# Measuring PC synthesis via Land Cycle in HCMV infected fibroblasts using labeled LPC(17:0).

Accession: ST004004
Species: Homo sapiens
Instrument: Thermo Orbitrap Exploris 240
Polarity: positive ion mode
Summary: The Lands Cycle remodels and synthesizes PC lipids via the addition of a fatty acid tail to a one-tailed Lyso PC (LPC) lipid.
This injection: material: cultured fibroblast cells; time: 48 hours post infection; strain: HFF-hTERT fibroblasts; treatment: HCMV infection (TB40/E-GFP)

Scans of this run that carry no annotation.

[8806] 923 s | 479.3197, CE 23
{61.9728, 217}|{69.0152, 194}|{73.0014, 220}|{174.8422, 207}|{202.0777, 999}.

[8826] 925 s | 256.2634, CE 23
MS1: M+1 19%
{202.0784, 6}|{256.2633, 999}.

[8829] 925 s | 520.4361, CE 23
{73.9648, 241}|{89.8687, 268}|{102.1220, 200}|{202.0777, 999}|{275.8903, 225}|{300.9606, 242}|{313.8773, 231}|{318.9325, 294}|{434.7231, 230}.

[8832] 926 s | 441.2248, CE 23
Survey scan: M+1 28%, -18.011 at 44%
{202.0780, 24}|{441.2246, 999}.

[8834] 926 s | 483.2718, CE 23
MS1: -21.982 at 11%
{107.9668, 541}|{133.0860, 336}|{157.9641, 120}|{177.1121, 191}|{202.0779, 521}|{209.1174, 148}|{236.9522, 113}|{327.2015, 184}|{399.1777, 999}|{467.3565, 229}.

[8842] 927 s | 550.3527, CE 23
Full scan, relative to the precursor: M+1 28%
{160.9376, 184}|{172.8603, 200}|{179.0010, 180}|{202.0781, 999}|{271.7755, 216}.

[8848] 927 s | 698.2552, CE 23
{102.1276, 969}|{112.9117, 167}|{127.9246, 226}|{148.8254, 172}|{170.7983, 186}|{202.0780, 999}|{221.0849, 522}|{239.0949, 430}|{295.1032, 648}|{369.1219, 706}|{397.3315, 267}|{425.3636, 212}|{509.4564, 308}|{537.4865, 320}|{596.0075, 178}.

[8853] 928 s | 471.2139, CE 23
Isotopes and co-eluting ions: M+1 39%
{169.9226, 22}|{172.0734, 23}|{200.9451, 24}|{202.0779, 143}|{296.1208, 23}|{385.1497, 30}|{471.2141, 999}.

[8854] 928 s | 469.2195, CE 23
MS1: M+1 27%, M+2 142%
{103.9842, 24}|{130.0464, 27}|{144.0697, 24}|{194.9051, 24}|{202.0779, 157}|{229.9818, 26}|{311.0326, 23}|{469.2192, 999}.

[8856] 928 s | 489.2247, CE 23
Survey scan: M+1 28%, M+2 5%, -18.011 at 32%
{60.9065, 7}|{77.0645, 7}|{91.9885, 7}|{102.9586, 6}|{202.0773, 34}|{203.0811, 8}|{236.8732, 7}|{377.1881, 12}|{400.9865, 7}|{418.9961, 9}|{433.2514, 16}|{445.3650, 7}|{489.2250, 999}.

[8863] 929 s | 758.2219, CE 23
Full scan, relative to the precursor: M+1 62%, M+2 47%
{149.0451, 106}|{167.0559, 131}|{202.0782, 131}|{221.0846, 197}|{225.0430, 93}|{239.0949, 207}|{281.0510, 317}|{295.1036, 95}|{299.0617, 999}|{341.0184, 105}|{355.0701, 514}|{355.0963, 44}|{359.0284, 371}|{415.0366, 413}|{429.0886, 661}|{475.0033, 45}|{503.1072, 641}|{758.2276, 64}.

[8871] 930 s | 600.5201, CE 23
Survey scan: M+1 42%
{105.9578, 186}|{133.0861, 397}|{202.0776, 999}|{231.9696, 204}.

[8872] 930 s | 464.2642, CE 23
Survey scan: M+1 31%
{115.8938, 230}|{202.0780, 999}|{245.0571, 180}|{271.2245, 171}|{310.0186, 211}.

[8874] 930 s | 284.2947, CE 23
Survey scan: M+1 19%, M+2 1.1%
{202.0779, 10}|{284.2946, 999}.

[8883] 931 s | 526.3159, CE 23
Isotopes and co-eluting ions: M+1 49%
{62.0070, 127}|{107.9669, 280}|{110.1511, 117}|{111.9131, 143}|{133.0861, 184}|{139.9677, 150}|{153.0599, 125}|{153.0988, 133}|{202.0782, 644}|{327.2013, 348}|{330.2979, 133}|{415.6674, 131}|{441.2238, 999}|{481.6662, 119}.

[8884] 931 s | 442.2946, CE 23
{88.0537, 176}|{202.0781, 999}|{246.9780, 173}|{442.3006, 961}.

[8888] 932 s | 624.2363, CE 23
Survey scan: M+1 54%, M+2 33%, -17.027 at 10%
{145.1631, 198}|{202.0777, 999}|{239.0944, 290}|{295.1032, 287}|{297.1449, 193}|{332.1198, 257}|{411.9675, 211}|{413.6786, 194}|{474.1129, 240}.

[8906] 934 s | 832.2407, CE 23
{114.9152, 42}|{149.0450, 53}|{202.0777, 248}|{221.0849, 93}|{239.0953, 152}|{281.0508, 102}|{299.0621, 256}|{341.0193, 50}|{355.0701, 999}|{359.0283, 139}|{375.9101, 43}|{415.0378, 168}|{429.0891, 139}|{434.2407, 43}|{503.1092, 55}.

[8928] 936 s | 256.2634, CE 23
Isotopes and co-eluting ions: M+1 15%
{256.1859, 10}|{256.2632, 999}.

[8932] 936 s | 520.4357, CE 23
{154.8105, 183}|{158.8896, 190}|{202.0775, 999}|{203.0812, 244}|{278.9427, 198}|{395.1566, 221}.

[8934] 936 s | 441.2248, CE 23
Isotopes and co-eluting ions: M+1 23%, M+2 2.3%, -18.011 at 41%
{202.0777, 19}|{441.2246, 999}.

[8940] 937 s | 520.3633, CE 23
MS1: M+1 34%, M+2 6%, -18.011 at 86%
{88.9986, 168}|{202.0777, 999}|{224.1451, 137}|{280.7003, 141}|{336.4083, 158}|{378.9314, 130}|{500.8804, 141}.

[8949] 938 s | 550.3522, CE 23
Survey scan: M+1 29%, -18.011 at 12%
{130.0114, 236}|{180.0661, 289}|{202.0776, 999}|{266.7090, 338}|{373.8151, 259}.

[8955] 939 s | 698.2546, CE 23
{87.0886, 129}|{102.1275, 999}|{201.0275, 116}|{202.0777, 621}|{203.0814, 158}|{221.0847, 402}|{225.0424, 113}|{239.0953, 431}|{275.2343, 116}|{295.1029, 299}|{366.2982, 129}|{369.1214, 513}|{397.3326, 136}|{445.6884, 143}|{509.4572, 328}|{537.4885, 280}|{628.1919, 128}.

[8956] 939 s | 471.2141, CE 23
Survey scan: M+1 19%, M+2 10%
{52.9590, 24}|{202.0774, 132}|{221.9173, 21}|{405.3220, 28}|{471.2142, 999}.

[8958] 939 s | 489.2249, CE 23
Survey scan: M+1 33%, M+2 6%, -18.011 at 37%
{70.0462, 7}|{105.0723, 7}|{118.8378, 6}|{202.0782, 33}|{203.0809, 7}|{377.1875, 16}|{433.2497, 21}|{489.2249, 999}.

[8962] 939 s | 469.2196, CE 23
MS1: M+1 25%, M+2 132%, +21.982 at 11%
{104.0557, 30}|{118.1484, 27}|{202.0776, 100}|{450.4570, 29}|{469.2197, 999}.

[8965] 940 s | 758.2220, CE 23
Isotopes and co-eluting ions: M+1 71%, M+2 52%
{149.0450, 127}|{167.0556, 106}|{184.0740, 46}|{202.0780, 117}|{221.0845, 237}|{225.0434, 137}|{239.0949, 199}|{281.0510, 403}|{295.1040, 113}|{299.0619, 999}|{341.0186, 101}|{355.0699, 451}|{359.0287, 312}|{415.0361, 452}|{429.0885, 646}|{475.0042, 45}|{503.1073, 564}|{758.2246, 84}.

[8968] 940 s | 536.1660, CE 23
{73.9298, 164}|{202.0777, 900}|{203.0028, 165}|{229.0553, 181}|{247.3039, 212}|{281.0515, 472}|{299.0618, 999}|{365.9031, 168}|{393.2044, 200}|{415.0364, 462}|{503.1069, 451}.

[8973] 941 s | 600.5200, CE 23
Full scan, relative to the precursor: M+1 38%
{133.0860, 211}|{180.9241, 141}|{202.0777, 999}|{203.0841, 142}|{302.2537, 164}|{470.0867, 140}.

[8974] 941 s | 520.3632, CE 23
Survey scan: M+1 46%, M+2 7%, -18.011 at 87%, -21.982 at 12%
{57.1457, 176}|{71.6128, 155}|{73.3855, 152}|{83.1554, 172}|{97.4155, 168}|{106.2966, 164}|{108.6373, 153}|{113.5407, 157}|{148.7445, 142}|{151.4886, 162}|{202.0777, 999}|{209.9394, 142}|{221.4494, 168}|{494.8905, 181}.

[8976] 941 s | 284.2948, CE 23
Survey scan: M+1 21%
{202.0773, 10}|{284.2946, 999}.

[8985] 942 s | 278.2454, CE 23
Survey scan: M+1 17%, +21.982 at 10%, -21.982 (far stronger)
{123.9639, 109}|{149.0235, 212}|{202.0776, 632}|{278.2457, 999}.

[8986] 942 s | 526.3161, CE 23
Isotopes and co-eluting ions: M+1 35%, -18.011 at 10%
{56.9112, 106}|{125.1437, 90}|{133.0862, 190}|{202.0775, 536}|{270.8836, 103}|{274.0303, 112}|{327.2020, 400}|{441.2252, 999}|{510.2570, 121}.

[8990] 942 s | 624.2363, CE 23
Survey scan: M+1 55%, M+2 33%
{72.9994, 183}|{112.8763, 185}|{130.0989, 189}|{166.8961, 195}|{202.0777, 999}|{295.1027, 295}|{369.1223, 225}|{539.7867, 228}|{548.3584, 181}|{594.9128, 244}.

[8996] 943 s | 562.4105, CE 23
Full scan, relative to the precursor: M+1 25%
{77.9009, 208}|{94.0795, 231}|{139.0498, 230}|{170.9631, 214}|{200.0954, 210}|{202.0778, 999}|{218.7800, 251}.

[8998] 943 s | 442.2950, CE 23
{55.9226, 186}|{66.0484, 186}|{129.9725, 192}|{132.9001, 240}|{202.0779, 903}|{203.0813, 191}|{288.7174, 201}|{346.1005, 205}|{442.2990, 999}.

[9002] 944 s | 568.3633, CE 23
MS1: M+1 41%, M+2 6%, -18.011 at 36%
{63.9719, 193}|{202.0779, 999}|{483.2709, 816}|{511.7179, 231}.

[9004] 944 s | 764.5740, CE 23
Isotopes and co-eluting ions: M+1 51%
{85.1089, 43}|{102.1277, 999}|{193.0015, 47}|{202.0781, 177}|{246.7962, 40}|{259.1471, 42}|{306.9254, 38}|{382.3246, 42}|{403.2122, 44}|{426.0270, 47}|{449.7404, 40}|{607.3922, 112}|{663.4555, 201}.

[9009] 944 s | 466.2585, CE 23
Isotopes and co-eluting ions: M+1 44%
{63.0867, 160}|{69.0425, 181}|{107.9669, 184}|{157.8654, 169}|{174.9741, 149}|{202.0777, 999}|{254.9693, 169}|{348.1324, 181}|{381.1658, 321}.

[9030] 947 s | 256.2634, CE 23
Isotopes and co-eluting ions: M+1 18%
{256.1860, 9}|{256.2633, 999}.

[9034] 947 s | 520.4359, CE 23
{202.0779, 999}|{276.0851, 206}|{301.7872, 208}|{317.1049, 197}|{498.9494, 210}.

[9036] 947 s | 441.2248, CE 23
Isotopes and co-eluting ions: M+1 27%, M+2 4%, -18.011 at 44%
{202.0780, 23}|{441.2245, 999}.

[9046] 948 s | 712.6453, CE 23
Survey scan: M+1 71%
{156.8377, 260}|{172.0090, 280}|{202.0781, 999}|{463.3379, 273}|{525.8690, 264}|{547.4589, 286}.

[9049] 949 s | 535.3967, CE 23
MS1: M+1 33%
{63.0737, 11}|{67.0530, 10}|{202.0775, 50}|{279.0106, 12}|{281.0510, 15}|{299.0616, 29}|{319.2834, 11}|{321.6861, 11}|{454.9110, 11}|{535.3965, 999}.

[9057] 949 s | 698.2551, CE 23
{99.9174, 121}|{102.1276, 999}|{112.9647, 129}|{115.0996, 125}|{144.8999, 145}|{186.9378, 130}|{202.0777, 654}|{221.0848, 250}|{239.0943, 269}|{295.1032, 460}|{299.0611, 146}|{369.1221, 399}|{397.3318, 160}|{481.4260, 158}|{509.4597, 593}|{537.4902, 316}.

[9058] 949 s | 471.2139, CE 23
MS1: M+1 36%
{57.0729, 18}|{94.0189, 18}|{96.0462, 18}|{121.0876, 26}|{152.1837, 18}|{165.1169, 21}|{202.0777, 87}|{237.1339, 39}|{405.3219, 30}|{471.2141, 999}.

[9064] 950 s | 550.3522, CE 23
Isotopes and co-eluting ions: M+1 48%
{95.0811, 231}|{97.0171, 191}|{127.0693, 177}|{202.0774, 999}|{287.0176, 203}|{313.1405, 219}.

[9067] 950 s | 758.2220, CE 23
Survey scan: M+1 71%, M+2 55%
{104.9191, 38}|{149.0448, 156}|{167.0556, 102}|{202.0783, 150}|{221.0843, 158}|{225.0436, 106}|{239.0950, 198}|{281.0510, 462}|{295.1028, 107}|{299.0617, 999}|{341.0191, 76}|{355.0702, 537}|{359.0288, 350}|{369.1211, 52}|{415.0368, 555}|{429.0887, 743}|{503.1072, 599}|{758.2242, 75}.

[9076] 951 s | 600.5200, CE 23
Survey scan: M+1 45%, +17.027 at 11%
{81.8693, 150}|{137.1314, 165}|{156.9492, 175}|{157.8033, 142}|{202.0775, 999}|{415.2062, 175}|{583.4463, 187}.

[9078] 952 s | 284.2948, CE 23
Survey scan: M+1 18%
{202.0777, 7}|{284.2946, 999}.

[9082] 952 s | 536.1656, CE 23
{70.8936, 218}|{157.9954, 203}|{202.0775, 908}|{281.0510, 265}|{299.0613, 999}|{299.3061, 173}|{320.0093, 230}|{369.3008, 227}|{415.0385, 375}|{503.1069, 310}.

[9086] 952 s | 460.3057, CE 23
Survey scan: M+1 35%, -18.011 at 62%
{80.0136, 181}|{132.8903, 197}|{202.0780, 999}|{353.3170, 210}.

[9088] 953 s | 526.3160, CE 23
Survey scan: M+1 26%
{90.1210, 161}|{107.9668, 302}|{133.0858, 235}|{166.1710, 151}|{176.9057, 149}|{177.1820, 148}|{180.9886, 133}|{202.0778, 936}|{226.1889, 159}|{288.7563, 140}|{327.2023, 395}|{420.2158, 150}|{441.2236, 999}.

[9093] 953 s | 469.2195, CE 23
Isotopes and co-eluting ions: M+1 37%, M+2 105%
{202.0775, 175}|{229.8274, 23}|{469.2193, 999}.

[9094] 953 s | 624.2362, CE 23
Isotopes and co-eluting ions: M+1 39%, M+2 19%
{69.9711, 216}|{84.9390, 205}|{89.1003, 205}|{140.1310, 200}|{202.0780, 999}|{209.1288, 198}|{209.8623, 196}|{221.0842, 220}|{239.0954, 303}|{295.1026, 375}|{298.8239, 213}|{335.2015, 213}|{385.3702, 224}|{438.7122, 222}.

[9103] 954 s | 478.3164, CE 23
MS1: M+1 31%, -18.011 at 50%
{54.0258, 255}|{74.0294, 288}|{163.0713, 286}|{202.0775, 999}|{268.8011, 292}.

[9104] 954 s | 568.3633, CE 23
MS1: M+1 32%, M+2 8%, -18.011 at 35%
{147.0396, 204}|{157.9759, 208}|{202.0783, 999}|{209.9081, 201}|{222.7475, 201}|{282.2806, 233}|{483.2726, 774}.

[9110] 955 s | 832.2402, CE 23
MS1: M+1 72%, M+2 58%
{122.9100, 58}|{167.0564, 64}|{202.0777, 306}|{221.0849, 124}|{225.0433, 67}|{239.0949, 132}|{281.0521, 125}|{299.0623, 296}|{341.0159, 58}|{355.0703, 999}|{359.0297, 158}|{375.0990, 56}|{415.0367, 148}|{429.0892, 194}|{503.1043, 68}|{520.3633, 65}|{653.3386, 57}|{740.7251, 61}.

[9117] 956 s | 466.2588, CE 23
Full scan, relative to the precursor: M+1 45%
{50.9823, 211}|{79.9013, 198}|{87.9150, 179}|{107.9671, 237}|{128.8912, 173}|{144.1479, 168}|{149.0807, 191}|{193.8686, 188}|{202.0776, 999}|{342.8304, 212}|{381.1670, 355}|{438.3836, 202}.
